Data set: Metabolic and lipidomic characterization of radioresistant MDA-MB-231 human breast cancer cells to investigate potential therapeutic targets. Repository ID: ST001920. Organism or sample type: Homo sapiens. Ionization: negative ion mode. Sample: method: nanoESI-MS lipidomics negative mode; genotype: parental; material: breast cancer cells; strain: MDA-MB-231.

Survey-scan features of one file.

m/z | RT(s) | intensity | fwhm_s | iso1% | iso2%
1031.4 | 88 | 2.1e3 | 3 | - | -
818.4 | 88 | 5.2e3 | 4 | - | -
539.3 | 88 | 4.4e3 | 1 | - | -
864.1 | 88 | 2.5e3 | 2 | - | -
886.6 | 88 | 5.2e3 | 6 | - | -
616.2 | 88 | 4.8e3 | 11 | - | -
775.6 | 88 | 3.0e3 | 6 | - | -
613.5 | 88 | 2.6e3 | 1 | - | -
774.5 | 88 | 3.7e3 | 7 | - | -
1040.6 | 88 | 2.8e3 | 4 | 97 | -
622.9 | 88 | 2.5e3 | 11 | - | -
721.6 | 88 | 2.4e3 | 3 | - | -
1012.6 | 88 | 2.3e3 | 4 | - | -
620.6 | 88 | 2.1e3 | 6 | - | -
789.5 | 88 | 4.7e3 | 2 | - | -
861.6 | 88 | 4.2e3 | 6 | - | -
511.3 | 88 | 3.8e3 | 3 | - | -
599.7 | 88 | 2.9e3 | 5 | - | -
551.6 | 88 | 2.6e3 | 3 | - | -
1014.6 | 88 | 2.2e3 | 3 | - | -
509.1 | 89 | 5.3e3 | 6 | - | -
808.7 | 89 | 4.3e3 | 14 | - | -
567.2 | 89 | 3.7e3 | 6 | - | -
757.8 | 89 | 3.7e3 | 5 | - | -
834.5 | 89 | 3.7e3 | 5 | - | -
888.7 | 89 | 3.5e3 | 5 | 81 | -
750.5 | 89 | 3.4e3 | 10 | - | -
630.9 | 89 | 2.9e3 | 6 | - | -
549.8 | 89 | 2.7e3 | 3 | - | -
811.5 | 89 | 2.3e3 | 13 | - | -
790.5 | 89 | 4.5e3 | 7 | - | -
534.4 | 89 | 4.1e3 | 3 | - | -
792.6 | 89 | 2.8e3 | 4 | - | -
832.0 | 89 | 2.7e3 | 20 | - | -
745.7 | 89 | 2.4e3 | 1 | - | -
623.4 | 89 | 2.4e3 | 9 | - | -
656.2 | 89 | 2.1e3 | 2 | - | -
590.3 | 89 | 4.1e3 | 5 | - | -
789.7 | 89 | 3.7e3 | 1 | - | -
819.5 | 89 | 3.6e3 | 5 | - | -
593.3 | 89 | 3.5e3 | 9 | - | -
1065.6 | 89 | 2.8e3 | 12 | - | -
630.2 | 89 | 2.4e3 | 11 | - | -
601.2 | 89 | 2.3e3 | 8 | - | -
617.1 | 89 | 3.4e3 | 8 | - | -
589.1 | 89 | 3.4e3 | 10 | - | -
533.1 | 89 | 2.9e3 | 14 | - | -
838.5 | 89 | 2.9e3 | 3 | - | -
549.8 | 89 | 2.3e3 | 2 | - | -
558.1 | 89 | 3.6e3 | 6 | - | -
774.7 | 89 | 2.8e3 | 6 | - | -
720.6 | 89 | 2.3e3 | 6 | - | -
774.7 | 89 | 2.2e3 | 1 | - | -
762.4 | 89 | 2.9e3 | 7 | - | -
791.4 | 89 | 2.7e3 | 4 | - | -
1040.8 | 89 | 2.7e3 | 5 | - | -
613.0 | 89 | 4.3e3 | 18 | - | -
762.5 | 89 | 3.1e3 | 4 | - | -
784.4 | 89 | 2.9e3 | 8 | - | -
816.5 | 89 | 2.3e3 | 6 | - | -
512.1 | 89 | 2.3e3 | 7 | - | -
612.1 | 89 | 5.3e3 | 12 | - | -
810.4 | 89 | 3.0e3 | 2 | - | -
640.1 | 89 | 2.4e3 | 6 | - | -
791.4 | 89 | 2.2e3 | 5 | - | -
616.2 | 90 | 5.5e3 | 2 | - | -
550.6 | 90 | 3.3e3 | 1 | - | -
719.6 | 90 | 3.0e3 | 2 | - | -
889.6 | 90 | 2.9e3 | 2 | - | -
551.0 | 90 | 2.9e3 | 6 | - | -
618.1 | 90 | 2.9e3 | 9 | - | -
749.6 | 90 | 2.5e3 | 2 | - | -
864.5 | 90 | 2.4e3 | 1 | - | -
592.2 | 90 | 5.0e3 | 8 | - | -
607.7 | 90 | 3.4e3 | 8 | - | -
588.5 | 90 | 3.2e3 | 3 | - | -
540.3 | 90 | 3.0e3 | 4 | - | -
582.0 | 90 | 3.2e3 | 1 | - | -
1063.3 | 90 | 2.4e3 | 12 | - | -
581.6 | 90 | 2.3e3 | 5 | - | -
626.2 | 90 | 2.3e3 | 4 | - | -
716.5 | 90 | 2.1e3 | 10 | - | -
1062.6 | 90 | 2.1e3 | 13 | - | -
819.4 | 90 | 3.5e3 | 8 | - | -
580.1 | 90 | 3.5e3 | 5 | - | -
577.1 | 90 | 3.0e3 | 7 | - | -
844.6 | 90 | 2.7e3 | 3 | - | -
569.1 | 90 | 2.7e3 | 3 | - | -
746.4 | 90 | 2.4e3 | 6 | - | -
1065.1 | 90 | 2.2e3 | 2 | - | -
758.2 | 90 | 4.3e3 | 7 | - | -
775.5 | 90 | 3.2e3 | 7 | - | -
1063.7 | 90 | 2.8e3 | 11 | - | -
889.5 | 90 | 2.8e3 | 3 | - | -
831.2 | 90 | 2.4e3 | 4 | - | -
1038.3 | 90 | 2.3e3 | 16 | - | -
804.5 | 90 | 2.2e3 | 10 | - | -
617.3 | 90 | 2.2e3 | 1 | - | -
568.4 | 90 | 4.2e3 | 1 | - | -
861.6 | 90 | 3.7e3 | 5 | 66 | -
